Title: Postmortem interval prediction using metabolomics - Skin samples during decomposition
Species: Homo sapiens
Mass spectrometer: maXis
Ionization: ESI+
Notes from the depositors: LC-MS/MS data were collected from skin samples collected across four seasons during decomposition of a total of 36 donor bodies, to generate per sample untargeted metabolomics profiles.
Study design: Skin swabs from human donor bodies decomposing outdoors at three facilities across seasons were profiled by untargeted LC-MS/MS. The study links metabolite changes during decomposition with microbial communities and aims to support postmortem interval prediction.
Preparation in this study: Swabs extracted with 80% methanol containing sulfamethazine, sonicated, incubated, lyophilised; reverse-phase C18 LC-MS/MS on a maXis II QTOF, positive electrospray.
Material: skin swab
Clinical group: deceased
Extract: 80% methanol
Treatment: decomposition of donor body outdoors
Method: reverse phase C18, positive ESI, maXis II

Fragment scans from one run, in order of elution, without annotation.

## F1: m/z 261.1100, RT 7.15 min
Peak m/z | Relative intensity
----- | -----
261.1125 | 1000
161.1394 | 92

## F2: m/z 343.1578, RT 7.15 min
Peak m/z | Relative intensity
----- | -----
163.0752 | 1000
105.0292 | 133
164.0776 | 115
163.0244 | 90
173.1205 | 65
305.2586 | 64
323.2662 | 55
95.0711 | 54
213.1754 | 54
191.1386 | 53
311.3169 | 51
259.2371 | 50
282.2687 | 48
234.1952 | 44

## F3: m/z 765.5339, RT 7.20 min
Peak m/z | Relative intensity
----- | -----
765.5316 | 1000
452.3049 | 49
433.2798 | 38
763.4609 | 31
167.1502 | 27
437.3257 | 27
211.0684 | 25
225.1125 | 25
295.1754 | 25
319.2704 | 25
337.0925 | 25
763.5238 | 23
437.2948 | 23
353.2017 | 21

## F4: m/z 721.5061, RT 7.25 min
Peak m/z | Relative intensity
----- | -----
721.5128 | 1000
719.4354 | 445
221.1519 | 183
337.1092 | 180
365.1126 | 166
405.1835 | 162
423.3098 | 162
308.2810 | 159
243.0096 | 150
366.0848 | 145
175.0978 | 143
159.1269 | 136
549.2313 | 134
244.1292 | 126

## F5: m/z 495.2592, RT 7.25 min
Peak m/z | Relative intensity
----- | -----
493.3360 | 1000
285.2265 | 234
493.2554 | 199
163.1499 | 160
247.0833 | 155
119.0835 | 150
301.1724 | 145
93.0722 | 142
489.3459 | 142
457.3196 | 135
129.0914 | 132
318.1663 | 110
459.4064 | 110
185.1367 | 105

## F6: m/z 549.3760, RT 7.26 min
Peak m/z | Relative intensity
----- | -----
549.3755 | 1000
337.0996 | 260
471.3467 | 150
381.1906 | 130
338.1132 | 108
547.3654 | 87
529.3013 | 69
547.3345 | 69
233.0749 | 65
377.2837 | 63
547.4033 | 59
262.1045 | 55
219.1500 | 52
338.1656 | 52

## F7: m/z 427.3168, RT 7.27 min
Peak m/z | Relative intensity
----- | -----
427.3107 | 1000
411.3621 | 128
425.3668 | 124
93.0608 | 101
411.3342 | 101
207.1679 | 92
213.1593 | 87
425.3256 | 87
207.1955 | 86
171.1180 | 84
318.7126 | 84
159.1229 | 83
235.1628 | 83
201.1615 | 79

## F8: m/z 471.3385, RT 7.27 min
Peak m/z | Relative intensity
----- | -----
411.3117 | 1000
455.3479 | 702
468.3673 | 649
247.1647 | 603
368.2319 | 565
205.1503 | 519
217.1123 | 511
95.0884 | 504
329.2123 | 504
453.3286 | 504
388.3091 | 488
469.3179 | 488
291.2217 | 481
249.1411 | 473

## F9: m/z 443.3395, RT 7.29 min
Peak m/z | Relative intensity
----- | -----
443.3399 | 1000
425.3451 | 226
427.3617 | 168
241.1630 | 132
217.1243 | 129
427.3376 | 128
441.3419 | 125
179.0673 | 122
169.1043 | 119
105.0697 | 106
233.0847 | 99
145.0782 | 96
108.0732 | 90
163.1118 | 86

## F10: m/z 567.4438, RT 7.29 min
Peak m/z | Relative intensity
----- | -----
133.0838 | 1000
368.3467 | 869
283.1776 | 603
369.3330 | 557
221.1448 | 538
329.3073 | 507
285.2762 | 492
369.3661 | 467
285.1997 | 442
371.2274 | 442
177.1071 | 417
311.2777 | 382
229.1861 | 377
551.4990 | 372

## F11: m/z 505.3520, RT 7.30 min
Peak m/z | Relative intensity
----- | -----
505.3464 | 1000
183.1265 | 84
247.2128 | 70
259.0883 | 70
279.2544 | 65
285.1673 | 62
171.1419 | 59
223.0890 | 59
337.2487 | 56
429.3964 | 56
465.2289 | 54
314.1474 | 53
178.0508 | 52
241.1564 | 52

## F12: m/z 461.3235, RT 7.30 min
Peak m/z | Relative intensity
----- | -----
461.3207 | 1000
459.3464 | 123
444.3513 | 99
425.3055 | 89
313.2546 | 83
111.0222 | 77
445.3567 | 66
268.2346 | 63
458.3756 | 61
209.1744 | 60
233.0887 | 60
175.1292 | 59
259.1686 | 54
179.1031 | 49

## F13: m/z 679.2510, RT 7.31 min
Peak m/z | Relative intensity
----- | -----
365.1336 | 1000
337.1060 | 622
366.1314 | 225
338.1076 | 219
365.0746 | 81
677.4348 | 69
367.1431 | 64
337.0547 | 60
515.4142 | 54
677.4966 | 52
514.3970 | 39
318.2783 | 34
339.1123 | 31
105.0276 | 30

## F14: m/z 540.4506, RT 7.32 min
Peak m/z | Relative intensity
----- | -----
540.4500 | 1000
523.3953 | 542
523.4520 | 221
280.1982 | 218
465.3288 | 218
327.2069 | 196
538.3376 | 192
375.3211 | 186
262.1150 | 176
250.2108 | 170
524.4453 | 163
523.3151 | 157
532.3088 | 157
538.3063 | 157

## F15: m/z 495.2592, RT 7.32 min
Peak m/z | Relative intensity
----- | -----
479.3974 | 1000
495.2558 | 571
480.3981 | 463
493.3288 | 354
493.3665 | 313
283.1725 | 310
177.0811 | 286
493.2350 | 286
351.2076 | 245
341.1288 | 235
324.2995 | 221
479.3059 | 211
177.1136 | 208
450.3588 | 208

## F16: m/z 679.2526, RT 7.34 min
Peak m/z | Relative intensity
----- | -----
365.1353 | 1000
337.1031 | 778
366.1421 | 225
338.1089 | 121
677.4023 | 39
677.4412 | 32
366.0871 | 31
367.1421 | 28
677.4979 | 26
245.1617 | 25
514.4302 | 25
395.3547 | 25
369.2582 | 23
491.3427 | 22

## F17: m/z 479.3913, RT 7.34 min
Peak m/z | Relative intensity
----- | -----
479.3867 | 1000
133.0872 | 779
177.1136 | 541
329.3028 | 538
177.0965 | 498
285.2798 | 350
283.1699 | 330
125.0921 | 310
285.2256 | 297
477.3085 | 294
97.0925 | 264
286.2790 | 264
443.3573 | 251
161.1110 | 244

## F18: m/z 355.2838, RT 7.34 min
Peak m/z | Relative intensity
----- | -----
331.3078 | 1000
265.2654 | 768
107.0905 | 739
283.2544 | 604
338.3008 | 604
185.1571 | 574
164.1460 | 567
257.1632 | 515
313.2941 | 500
103.0372 | 477
257.1099 | 477
153.0957 | 448
295.2790 | 440
181.1955 | 410

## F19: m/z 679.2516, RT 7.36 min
Peak m/z | Relative intensity
----- | -----
365.1338 | 1000
337.1061 | 408
366.1378 | 193
338.1090 | 103
338.0752 | 54
367.1432 | 50
598.4705 | 31
677.4659 | 29
677.3724 | 28
677.2217 | 27
233.1435 | 25
393.1700 | 24
109.1078 | 22
340.8793 | 20

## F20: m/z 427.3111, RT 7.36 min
Peak m/z | Relative intensity
----- | -----
133.0996 | 1000
391.3151 | 790
409.3226 | 790
159.1172 | 740
161.1328 | 660
376.3622 | 640
383.3280 | 640
112.1235 | 630
367.2900 | 610
215.1468 | 600
327.2331 | 600
339.3320 | 600
340.2844 | 600
225.1656 | 590

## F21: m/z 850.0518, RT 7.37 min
Peak m/z | Relative intensity
----- | -----
808.0056 | 1000
850.0396 | 453
807.9448 | 272
809.0085 | 239
143.1153 | 112
403.2588 | 100
175.9871 | 96
807.8802 | 94
492.1683 | 86
505.3542 | 85
163.0999 | 82
544.4115 | 81
255.1248 | 79
460.9442 | 79

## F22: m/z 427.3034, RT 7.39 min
Peak m/z | Relative intensity
----- | -----
427.3030 | 1000
167.0972 | 148
247.1889 | 141
123.0717 | 139
409.3464 | 137
215.1889 | 135
281.2491 | 130
272.1886 | 128
133.1061 | 119
191.1379 | 117
276.1280 | 107
172.0986 | 93
205.1190 | 93
163.1522 | 91

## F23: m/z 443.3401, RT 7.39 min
Peak m/z | Relative intensity
----- | -----
441.3089 | 1000
441.3496 | 977
132.0942 | 594
273.2176 | 578
95.0887 | 555
111.0493 | 547
383.2933 | 524
252.1712 | 516
169.1169 | 508
284.0663 | 508
385.3510 | 508
425.3538 | 492
233.0668 | 477
427.3255 | 477

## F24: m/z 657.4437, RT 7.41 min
Peak m/z | Relative intensity
----- | -----
323.1830 | 1000
267.1218 | 670
545.3054 | 585
471.2387 | 334
489.2314 | 325
324.1952 | 307
546.3118 | 250
415.1744 | 220
601.3711 | 197
527.2945 | 185
433.1945 | 178
163.1030 | 156
259.1611 | 135
379.2526 | 131

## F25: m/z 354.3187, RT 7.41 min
Peak m/z | Relative intensity
----- | -----
331.2944 | 1000
354.3205 | 510
332.2917 | 422
99.0833 | 354
97.0572 | 344
275.2490 | 297
313.2969 | 271
210.1816 | 260
184.1717 | 255
227.1387 | 250
131.0761 | 245
314.3000 | 240
267.1476 | 229
101.0434 | 214

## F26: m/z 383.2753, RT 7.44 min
Peak m/z | Relative intensity
----- | -----
383.2753 | 1000
381.3123 | 232
99.0762 | 229
209.1009 | 229
381.2575 | 229
193.1951 | 212
303.2266 | 209
366.3417 | 202
105.0735 | 195
225.2289 | 192
381.3518 | 172
133.0507 | 152
235.1697 | 152
287.2469 | 152

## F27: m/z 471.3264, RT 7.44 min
Peak m/z | Relative intensity
----- | -----
261.1064 | 1000
453.3620 | 683
469.3382 | 655
468.3153 | 561
91.0550 | 554
455.3427 | 539
469.3102 | 503
262.1442 | 497
469.2792 | 497
184.8989 | 475
195.1826 | 475
313.2071 | 467
437.2715 | 461
89.0655 | 453

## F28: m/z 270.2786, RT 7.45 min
Peak m/z | Relative intensity
----- | -----
270.2785 | 1000
95.0883 | 138
126.1441 | 134
195.1765 | 129
125.0943 | 121
171.1397 | 104
159.0985 | 100
151.1509 | 99
172.1434 | 90
185.1487 | 83
88.0306 | 78
233.2365 | 61
251.1694 | 54

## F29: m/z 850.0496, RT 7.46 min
Peak m/z | Relative intensity
----- | -----
808.0168 | 1000
807.8893 | 261
675.9730 | 139
398.3861 | 129
847.5411 | 127
239.9472 | 122
337.1024 | 122
221.1205 | 120
536.3961 | 119
273.1884 | 112
411.3188 | 110
433.2952 | 105
420.1003 | 102
415.2227 | 98

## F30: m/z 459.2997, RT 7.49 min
Peak m/z | Relative intensity
----- | -----
199.0280 | 1000
217.0361 | 947
273.0913 | 769
457.3046 | 477
457.3431 | 472
441.3392 | 335
427.3472 | 244
215.0843 | 206
329.1723 | 201
181.1232 | 198
443.3202 | 190
218.1231 | 185
96.0787 | 180
441.2594 | 178

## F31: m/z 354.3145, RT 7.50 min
Peak m/z | Relative intensity
----- | -----
354.3178 | 1000
337.2839 | 813
313.2884 | 597
331.3012 | 597
335.2891 | 545
331.2796 | 500
349.3170 | 455
113.0781 | 433
90.0488 | 410
280.2905 | 403
181.0946 | 396
149.1345 | 381
333.2937 | 373
162.1416 | 358

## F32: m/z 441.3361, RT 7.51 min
Peak m/z | Relative intensity
----- | -----
439.3228 | 1000
165.1158 | 836
425.3440 | 664
345.2362 | 648
424.3192 | 601
215.1484 | 539
251.1951 | 523
185.0741 | 508
405.3174 | 492
307.1464 | 476
403.3424 | 476
269.2171 | 461
143.0691 | 453
313.1796 | 437

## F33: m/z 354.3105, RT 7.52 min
Peak m/z | Relative intensity
----- | -----
331.2831 | 1000
354.3076 | 696
239.2085 | 543
252.2991 | 536
331.3102 | 522
229.1919 | 515
263.1687 | 464
251.2648 | 449
215.1767 | 420
313.2780 | 413
199.0783 | 377
310.2929 | 341
259.2454 | 326
98.9810 | 319

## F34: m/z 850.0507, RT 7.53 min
Peak m/z | Relative intensity
----- | -----
807.9927 | 1000
850.0400 | 451
807.9114 | 324
808.9987 | 286
675.9658 | 263
655.9828 | 163
451.9155 | 150
847.4787 | 148
847.5455 | 144
609.3653 | 132
504.3884 | 123
241.9029 | 121
337.0865 | 121
369.2729 | 119

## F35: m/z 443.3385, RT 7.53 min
Peak m/z | Relative intensity
----- | -----
441.3371 | 1000
441.2767 | 623
345.2332 | 589
423.3637 | 571
315.2551 | 537
161.1332 | 503
427.3533 | 503
317.2520 | 451
205.1557 | 446
424.3055 | 440
205.1915 | 429
219.2031 | 429
263.2064 | 411
125.0832 | 394

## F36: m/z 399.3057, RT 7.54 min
Peak m/z | Relative intensity
----- | -----
397.2927 | 1000
311.3033 | 776
305.3161 | 716
371.1995 | 672
193.1864 | 621
131.0685 | 561
228.1171 | 492
115.0667 | 457
163.1444 | 448
312.2918 | 448
161.0907 | 440
115.0540 | 422
258.1299 | 422
300.1574 | 422

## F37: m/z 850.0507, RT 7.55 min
Peak m/z | Relative intensity
----- | -----
807.9949 | 1000
850.0544 | 296
421.3143 | 164
808.9380 | 164
563.9252 | 145
296.1629 | 140
847.5034 | 138
342.9258 | 125
400.3827 | 118
563.9819 | 116
543.9775 | 110
668.5818 | 106
846.5207 | 106
847.5466 | 106

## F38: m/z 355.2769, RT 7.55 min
Peak m/z | Relative intensity
----- | -----
355.2752 | 1000
332.3134 | 319
331.2966 | 317
188.1537 | 207
249.2550 | 165
315.2571 | 157
99.0629 | 140
349.2862 | 137
313.2762 | 132
97.0998 | 130
313.3016 | 130
148.0819 | 127
353.2868 | 127
293.2751 | 125

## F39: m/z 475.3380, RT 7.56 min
Peak m/z | Relative intensity
----- | -----
459.3400 | 1000
475.3412 | 607
133.0651 | 431
460.3574 | 407
473.3194 | 378
191.1441 | 373
399.3151 | 364
473.2599 | 349
431.3568 | 340
168.1351 | 316
275.1303 | 297
306.2920 | 297
267.1496 | 287
283.2620 | 287

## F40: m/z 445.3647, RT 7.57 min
Peak m/z | Relative intensity
----- | -----
427.3607 | 1000
445.3620 | 626
443.3376 | 314
429.3701 | 292
428.3625 | 260
287.1978 | 181
411.3397 | 151
425.3179 | 131
409.3351 | 94
173.0908 | 89
233.0701 | 80
412.3634 | 79
411.3723 | 76
163.1476 | 74

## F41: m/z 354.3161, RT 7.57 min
Peak m/z | Relative intensity
----- | -----
354.3176 | 1000
331.3031 | 712
101.0349 | 350
98.9877 | 325
315.2389 | 325
189.1094 | 306
117.0746 | 300
113.0759 | 281
89.0427 | 256
200.2371 | 256
332.3112 | 250
349.2794 | 225
337.2893 | 219
236.1525 | 206

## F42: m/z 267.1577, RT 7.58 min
Peak m/z | Relative intensity
----- | -----
123.1191 | 1000

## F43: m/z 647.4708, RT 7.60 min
Peak m/z | Relative intensity
----- | -----
337.1025 | 1000
647.4612 | 675
337.0452 | 162
251.1166 | 85
645.3943 | 85
250.1213 | 81
645.4307 | 76
645.3538 | 75
186.0920 | 67
98.1054 | 63
345.1991 | 62
123.0192 | 59
493.3482 | 59
645.7905 | 59

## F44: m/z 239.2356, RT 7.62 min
Peak m/z | Relative intensity
----- | -----
95.0850 | 1000
109.1022 | 816
85.1035 | 629
81.0658 | 322
163.0721 | 266
221.2293 | 225
91.0589 | 220
164.0697 | 203
109.0729 | 194
97.1073 | 191
98.1062 | 179
137.1317 | 177
123.1219 | 169
165.1259 | 169

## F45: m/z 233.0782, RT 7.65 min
Peak m/z | Relative intensity
----- | -----
233.0765 | 1000
219.6284 | 25

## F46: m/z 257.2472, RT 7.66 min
Peak m/z | Relative intensity
----- | -----
111.0841 | 1000
199.1747 | 762
237.2296 | 762
101.0483 | 738
208.0467 | 631
173.0137 | 607
113.1336 | 595
115.0794 | 547
215.2068 | 381
149.1254 | 357

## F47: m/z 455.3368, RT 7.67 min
Peak m/z | Relative intensity
----- | -----
437.3401 | 1000
111.0853 | 411
453.3405 | 386
439.3441 | 381
207.1258 | 365
196.1261 | 350
453.3966 | 340
127.0807 | 335
261.1138 | 335
255.1597 | 330
274.1668 | 325
170.1150 | 289
217.1334 | 289
242.1643 | 289

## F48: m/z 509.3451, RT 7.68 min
Peak m/z | Relative intensity
----- | -----
509.3412 | 1000
507.3037 | 476
507.3985 | 320
451.2626 | 220
467.2670 | 214
493.3918 | 214
506.2591 | 210
249.1162 | 207
191.1480 | 184
225.1777 | 172
173.0306 | 168
507.4598 | 168
295.1810 | 162
124.0355 | 159

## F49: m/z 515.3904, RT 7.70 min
Peak m/z | Relative intensity
----- | -----
515.3918 | 1000
513.3588 | 157
451.2451 | 148
382.3223 | 140
161.1366 | 134
489.9936 | 134
231.1109 | 125
285.2216 | 119
185.0698 | 111
365.3330 | 109
171.1060 | 106
223.1553 | 102
485.2870 | 102
177.0971 | 100

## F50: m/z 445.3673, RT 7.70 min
Peak m/z | Relative intensity
----- | -----
443.3157 | 1000
95.0792 | 542
173.1376 | 529
427.3513 | 449
429.3280 | 307
247.1269 | 302
442.3033 | 298
169.1309 | 273
443.1480 | 273
411.2892 | 269
426.3660 | 269
253.2189 | 265
320.2659 | 260
133.0877 | 256

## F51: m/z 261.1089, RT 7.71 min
Peak m/z | Relative intensity
----- | -----
261.1122 | 1000
261.0797 | 184
260.1505 | 86
261.2174 | 39

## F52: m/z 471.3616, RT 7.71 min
Peak m/z | Relative intensity
----- | -----
471.3642 | 1000
469.3189 | 179
453.3409 | 133
397.2688 | 132
235.1244 | 130
141.0933 | 121
321.2600 | 115
451.3552 | 108
282.1815 | 102
410.2213 | 97
322.3184 | 93
207.1241 | 90
324.1744 | 90
439.3243 | 90

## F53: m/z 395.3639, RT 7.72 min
Peak m/z | Relative intensity
----- | -----
159.1203 | 1000
96.0873 | 923
193.1952 | 808
149.1180 | 721
146.1095 | 712
214.1562 | 625
327.2212 | 616
225.1554 | 577
393.3525 | 558
326.2750 | 529
241.0287 | 519
173.1165 | 510
249.2604 | 491
377.3009 | 491

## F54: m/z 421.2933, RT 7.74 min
Peak m/z | Relative intensity
----- | -----
421.2890 | 1000
245.2146 | 41
123.1037 | 37
180.9910 | 35
150.0638 | 35
147.1164 | 32
175.1058 | 32
293.1550 | 31
380.2492 | 30
315.2090 | 30
93.0699 | 29
184.0772 | 29
405.3612 | 29
367.1831 | 28

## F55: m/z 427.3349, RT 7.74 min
Peak m/z | Relative intensity
----- | -----
427.3360 | 1000
425.3375 | 666
191.1749 | 437
95.0444 | 370
209.1479 | 317
411.3674 | 303
125.0605 | 296
407.3466 | 289
153.0827 | 278
133.1021 | 250
101.0555 | 232
175.1172 | 222
409.3188 | 222
217.1465 | 218

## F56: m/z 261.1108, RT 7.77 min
Peak m/z | Relative intensity
----- | -----
261.1075 | 1000
202.0040 | 41

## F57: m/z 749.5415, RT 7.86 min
Peak m/z | Relative intensity
----- | -----
749.5355 | 1000
588.4876 | 220
746.4421 | 177
747.4233 | 145
366.0992 | 141
337.1045 | 140
747.4875 | 133
171.1218 | 121
284.1723 | 118
746.4849 | 118
408.3427 | 114
589.3982 | 109
477.3607 | 103
593.3245 | 99

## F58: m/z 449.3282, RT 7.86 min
Peak m/z | Relative intensity
----- | -----
449.3246 | 1000
303.2338 | 155
447.3321 | 151
447.2535 | 98
447.3023 | 97
304.2354 | 71
162.1370 | 62
263.1604 | 55
203.1160 | 54
393.3258 | 54
95.0537 | 53
123.0816 | 47
253.1557 | 47
139.0300 | 46

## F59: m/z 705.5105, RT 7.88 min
Peak m/z | Relative intensity
----- | -----
705.5063 | 1000
365.1388 | 407
542.4403 | 344
540.4595 | 273
541.4665 | 199
703.4728 | 107
543.4469 | 93
702.5060 | 88
337.1059 | 74
703.5117 | 71
337.0777 | 57
184.0583 | 57
544.4344 | 57
366.1426 | 56

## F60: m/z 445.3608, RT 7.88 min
Peak m/z | Relative intensity
----- | -----
445.3602 | 1000
443.3354 | 846
310.3077 | 760
427.3599 | 592
385.3304 | 377
427.3288 | 373
155.0742 | 322
235.1688 | 305
303.2286 | 284
191.1082 | 277
173.1008 | 247
273.2217 | 247
105.0679 | 219
127.1182 | 219

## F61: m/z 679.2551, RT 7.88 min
Peak m/z | Relative intensity
----- | -----
365.1385 | 1000
337.1062 | 333
366.1339 | 114
338.1046 | 106
367.1430 | 99
498.4376 | 53
677.4644 | 50
335.1850 | 35
165.1124 | 34
273.1757 | 33
187.0889 | 32
245.1047 | 31
310.3019 | 30
675.5331 | 28

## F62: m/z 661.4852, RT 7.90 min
Peak m/z | Relative intensity
----- | -----
661.4838 | 1000
659.4219 | 24
659.4830 | 18
337.1012 | 17
165.1364 | 16
659.5219 | 16
385.3465 | 15
396.1790 | 15
444.3642 | 14
615.9343 | 14
659.2930 | 13
379.2447 | 12
195.1239 | 12
141.0840 | 12

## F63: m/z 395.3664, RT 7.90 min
Peak m/z | Relative intensity
----- | -----
395.3611 | 1000
261.2616 | 226
255.2026 | 204
159.1162 | 198
393.3405 | 193
190.9800 | 170
275.2374 | 161
131.0862 | 152
272.2436 | 152
337.0663 | 152
185.1407 | 150
193.1908 | 143
137.1391 | 141
379.2489 | 139

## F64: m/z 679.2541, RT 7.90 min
Peak m/z | Relative intensity
----- | -----
365.1320 | 1000
337.1015 | 522
338.1046 | 115
366.1347 | 102
366.0923 | 54
677.4746 | 44
131.0730 | 38
111.0434 | 35
367.1484 | 35
99.0807 | 35
447.1521 | 34
327.2018 | 33
677.4510 | 32
97.0607 | 32

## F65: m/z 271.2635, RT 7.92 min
Peak m/z | Relative intensity
----- | -----
89.0562 | 1000
173.1625 | 750
97.0992 | 685
131.1100 | 630
187.1538 | 509
97.0643 | 472
251.2189 | 463
237.1342 | 370
127.1459 | 241

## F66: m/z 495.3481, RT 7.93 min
Peak m/z | Relative intensity
----- | -----
495.3498 | 1000
493.3394 | 327
175.0928 | 272
163.0803 | 245
213.1357 | 241
187.1292 | 202
206.1933 | 202
193.0770 | 198
163.1111 | 195
179.1116 | 195
379.2637 | 195
477.3355 | 195
480.3796 | 187
323.1785 | 183

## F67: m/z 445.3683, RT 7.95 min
Peak m/z | Relative intensity
----- | -----
443.3372 | 1000
287.2042 | 924
443.3722 | 829
428.3627 | 696
393.3429 | 677
269.1854 | 608
427.3575 | 595
271.2241 | 582
191.1860 | 557
141.0520 | 544
409.3516 | 544
135.1119 | 513
235.2389 | 513
311.2343 | 507

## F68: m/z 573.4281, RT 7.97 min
Peak m/z | Relative intensity
----- | -----
573.4354 | 1000
365.1312 | 273
571.4435 | 109
311.0968 | 96
245.1360 | 94
425.3758 | 85
570.3625 | 73
218.9598 | 71
421.3112 | 70
571.3585 | 65
411.3011 | 63
165.0484 | 60
229.1540 | 60
321.1731 | 59

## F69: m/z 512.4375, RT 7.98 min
Peak m/z | Relative intensity
----- | -----
143.0866 | 1000
80.9475 | 750
494.4244 | 740
323.1970 | 730
137.0628 | 720
510.4226 | 650
183.0979 | 600
97.0890 | 580
156.1062 | 570
121.0603 | 560
361.2664 | 560
138.0888 | 550
313.1162 | 550
151.0801 | 540

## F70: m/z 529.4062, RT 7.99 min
Peak m/z | Relative intensity
----- | -----
529.4022 | 1000
527.4178 | 87
527.3746 | 57
385.2114 | 57
172.0834 | 52
527.3155 | 52
185.1452 | 44
273.1131 | 43
301.2291 | 42
95.0848 | 40
116.0726 | 36
207.1167 | 35
280.2278 | 34
455.2459 | 34

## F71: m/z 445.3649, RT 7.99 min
Peak m/z | Relative intensity
----- | -----
445.3613 | 1000
443.3256 | 294
427.3407 | 270
443.3597 | 267
428.3590 | 248
442.3643 | 238
287.2075 | 223
399.3271 | 158
241.1600 | 144
258.1480 | 130
180.1116 | 127
333.0947 | 125
109.0827 | 120
163.0991 | 117

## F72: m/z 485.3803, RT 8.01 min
Peak m/z | Relative intensity
----- | -----
485.3813 | 1000
483.3317 | 42
483.2921 | 30
313.2523 | 28
142.0611 | 27
208.1415 | 25
210.1276 | 25
259.2855 | 24
176.0918 | 24
461.2380 | 21
384.1438 | 21
251.1203 | 21
410.3362 | 20
153.1293 | 20

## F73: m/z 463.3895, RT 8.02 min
Peak m/z | Relative intensity
----- | -----
397.3467 | 1000
227.1841 | 805
428.3450 | 644
463.3851 | 627
97.0670 | 559
461.3286 | 517
133.0851 | 509
461.4120 | 509
303.1532 | 491
416.3640 | 491
107.0888 | 483
192.1889 | 474
369.3668 | 474
241.1871 | 466

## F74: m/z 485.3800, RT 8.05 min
Peak m/z | Relative intensity
----- | -----
485.3786 | 1000
483.3286 | 281
483.3611 | 179
117.0902 | 161
115.1031 | 149
175.1445 | 120
467.4120 | 103
338.3017 | 101
312.2495 | 92
123.0854 | 90
321.3143 | 90
468.3978 | 90
163.1148 | 87
225.1904 | 87

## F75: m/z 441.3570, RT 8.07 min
Peak m/z | Relative intensity
----- | -----
421.3593 | 1000
439.3421 | 511
159.1194 | 389
189.1675 | 311
123.0920 | 256
404.3284 | 241
203.1121 | 233
223.1394 | 230
422.3638 | 230
193.1975 | 226
425.3511 | 215
325.1941 | 204
109.0995 | 196
189.1183 | 196

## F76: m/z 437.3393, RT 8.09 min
Peak m/z | Relative intensity
----- | -----
437.3390 | 1000
281.1907 | 41
421.3423 | 30
422.3311 | 26
395.8594 | 25
435.3351 | 24
269.1996 | 24
95.0666 | 22
419.3451 | 22
157.1046 | 21
206.2034 | 20
119.0813 | 20
345.2567 | 20
435.3666 | 20

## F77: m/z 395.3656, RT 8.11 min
Peak m/z | Relative intensity
----- | -----
393.3611 | 1000
255.2082 | 797
157.1082 | 656
297.2655 | 610
95.0840 | 602
269.2392 | 578
271.2567 | 578
177.1611 | 524
187.1502 | 508
191.1445 | 508
235.1917 | 508
119.0895 | 500
148.0999 | 500
353.3291 | 500

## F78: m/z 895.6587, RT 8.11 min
Peak m/z | Relative intensity
----- | -----
459.3154 | 1000
460.3294 | 651
459.2701 | 484
895.6647 | 319
461.3038 | 232
365.1355 | 220
99.0462 | 147
247.2046 | 137
442.3500 | 137
435.3187 | 135
275.1563 | 131
165.1612 | 129
493.3764 | 123
472.2631 | 119

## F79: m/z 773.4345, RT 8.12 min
Peak m/z | Relative intensity
----- | -----
459.3275 | 1000
337.1040 | 634
335.2221 | 205
387.2245 | 166
459.2715 | 166
460.3181 | 164
338.1013 | 161
184.0591 | 159
594.5073 | 159
283.1809 | 152
614.4377 | 150
340.3151 | 141
612.5045 | 138
736.0419 | 138

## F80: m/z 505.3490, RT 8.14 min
Peak m/z | Relative intensity
----- | -----
505.3492 | 1000
463.3640 | 189
463.3122 | 97
503.3634 | 80
464.3616 | 74
404.2650 | 51
481.3457 | 43
481.3769 | 43
326.1392 | 37
273.2239 | 35
465.3643 | 35
202.1590 | 34
205.1866 | 32
442.3706 | 31

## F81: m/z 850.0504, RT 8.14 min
Peak m/z | Relative intensity
----- | -----
808.0046 | 1000
505.3316 | 841
441.3724 | 705
506.3516 | 545
675.9974 | 499
808.9483 | 383
441.3252 | 368
847.6110 | 322
809.0161 | 310
423.3295 | 235
431.9403 | 223
222.9473 | 220
807.8666 | 220
248.9183 | 217

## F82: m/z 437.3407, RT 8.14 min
Peak m/z | Relative intensity
----- | -----
437.3414 | 1000
421.3624 | 576
349.3616 | 473
229.2016 | 467
419.3279 | 382
163.1111 | 376
326.2620 | 364
403.3577 | 339
404.3625 | 321
247.1996 | 315
420.3277 | 309
177.1257 | 303
261.1299 | 297
336.3247 | 297

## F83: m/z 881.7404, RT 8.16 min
Peak m/z | Relative intensity
----- | -----
441.3700 | 1000
442.3706 | 253
401.3441 | 111
443.3806 | 95
879.5330 | 87
479.3657 | 85
441.2930 | 77
427.3107 | 74
159.1076 | 71
227.1227 | 68
879.6219 | 66
363.3265 | 63
383.3422 | 60
479.3374 | 59

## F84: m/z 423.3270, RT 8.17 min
Peak m/z | Relative intensity
----- | -----
423.3304 | 1000
180.9873 | 313
421.3327 | 271
407.3548 | 249
405.3229 | 218
161.0939 | 182
339.3069 | 182
175.1447 | 170
95.0749 | 159
334.2234 | 156
239.1364 | 148
311.2434 | 148
337.0811 | 148
233.1915 | 140

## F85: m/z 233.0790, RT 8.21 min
Peak m/z | Relative intensity
----- | -----
233.0798 | 1000
233.1901 | 158
233.0320 | 114

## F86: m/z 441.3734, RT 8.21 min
Peak m/z | Relative intensity
----- | -----
439.3495 | 1000
206.1948 | 852
423.3593 | 803
271.2234 | 770
219.1888 | 762
137.1423 | 746
136.1196 | 574
217.1353 | 557
158.1035 | 525
191.1397 | 516
125.0476 | 508
256.1429 | 500
84.0689 | 483
424.3076 | 475

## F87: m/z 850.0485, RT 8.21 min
Peak m/z | Relative intensity
----- | -----
808.0068 | 1000
850.0468 | 430
675.9836 | 233
809.0043 | 228
431.9423 | 176
632.5520 | 142
227.9165 | 141
847.4509 | 125
655.9573 | 118
320.9193 | 117
217.2019 | 113
576.3368 | 105
534.3387 | 102
563.9603 | 102

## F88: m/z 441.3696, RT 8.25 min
Peak m/z | Relative intensity
----- | -----
441.3666 | 1000
439.3145 | 412
439.3533 | 344
247.1691 | 288
423.3452 | 188
95.0884 | 179
229.1709 | 147
161.1355 | 145
147.0916 | 141
213.1203 | 122
268.2147 | 122
297.2512 | 122
243.2099 | 120
330.2692 | 120

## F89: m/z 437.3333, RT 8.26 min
Peak m/z | Relative intensity
----- | -----
111.1161 | 1000
419.3300 | 849
420.3517 | 656
279.1319 | 634
243.1374 | 623
106.0724 | 602
153.0832 | 602
182.1117 | 591
222.1161 | 591
339.3009 | 591
435.2861 | 581
270.1466 | 570
205.1159 | 527
173.1264 | 506

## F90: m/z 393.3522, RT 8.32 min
Peak m/z | Relative intensity
----- | -----
393.3569 | 1000
83.0895 | 559
157.1050 | 356
145.0986 | 310
309.2401 | 295
287.2784 | 260
239.1683 | 256
199.1037 | 235
147.0948 | 231
391.2857 | 199
169.0962 | 192
167.0765 | 189
289.2812 | 185
139.0767 | 182

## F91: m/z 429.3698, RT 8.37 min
Peak m/z | Relative intensity
----- | -----
429.3672 | 1000
427.3630 | 466
189.1242 | 418
253.1935 | 353
197.1274 | 338
411.3502 | 331
287.2311 | 298
395.3686 | 262
185.1275 | 258
175.1091 | 251
155.0759 | 247
171.1050 | 244
339.3206 | 236
109.1017 | 218
